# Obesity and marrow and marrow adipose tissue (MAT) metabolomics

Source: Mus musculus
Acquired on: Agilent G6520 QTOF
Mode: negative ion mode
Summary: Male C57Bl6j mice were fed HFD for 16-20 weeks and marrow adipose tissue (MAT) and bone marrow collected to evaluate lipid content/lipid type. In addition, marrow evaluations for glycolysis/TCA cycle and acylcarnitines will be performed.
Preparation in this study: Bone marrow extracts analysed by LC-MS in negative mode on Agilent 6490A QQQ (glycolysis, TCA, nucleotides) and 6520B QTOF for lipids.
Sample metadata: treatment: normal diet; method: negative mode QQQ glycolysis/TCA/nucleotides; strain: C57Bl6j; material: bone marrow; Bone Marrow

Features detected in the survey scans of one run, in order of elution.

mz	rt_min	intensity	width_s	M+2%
652.311	20.56	1.2e3	12	-
546.209	20.59	2.1e3	11	-
256.238	20.59	1.2e3	59	-
173.008	20.61	4.9e3	13	-
85.030	20.61	2.0e3	9	-
433.299	20.61	1.6e3	56	-
666.034	20.61	1.6e3	6	-
501.270	20.61	1.0e3	45	-
650.055	20.63	1.7e3	9	-
184.987	20.63	1.6e3	9	-
673.083	20.64	1.3e3	10	-
689.057	20.64	1.2e3	9	-
488.286	20.66	1.7e3	54	-
312.908	20.68	1.2e3	39	-
325.027	20.71	1.7e3	7	-
364.892	20.71	1.6e3	19	-
1041.016	20.73	1.3e3	5	-
1035.523	20.74	5.0e3	7	-
1035.273	20.74	4.1e3	7	-
1036.027	20.74	2.6e3	7	-
828.218	20.74	2.0e3	6	-
828.415	20.74	1.8e3	8	-
828.016	20.74	1.5e3	7	-
325.540	20.76	3.0e3	6	-
674.071	20.76	2.0e3	10	-
690.040	20.76	1.8e3	6	-
1035.022	20.76	1.8e3	8	-
314.027	20.76	1.2e3	9	-
362.056	20.81	1.2e3	5	-
369.023	20.81	1.1e3	4	-
689.056	20.88	2.7e3	7	-
313.532	20.88	1.1e3	8	-
325.044	20.89	3.5e3	10	-
673.082	20.89	3.1e3	7	-
363.037	20.93	3.8e3	6	-
1035.522	21.01	1.9e3	10	-
1035.272	21.01	1.8e3	7	-
207.070	21.03	1.4e3	20	-
279.234	21.03	1.1e3	27	-
234.922	21.04	2.2e3	19	-
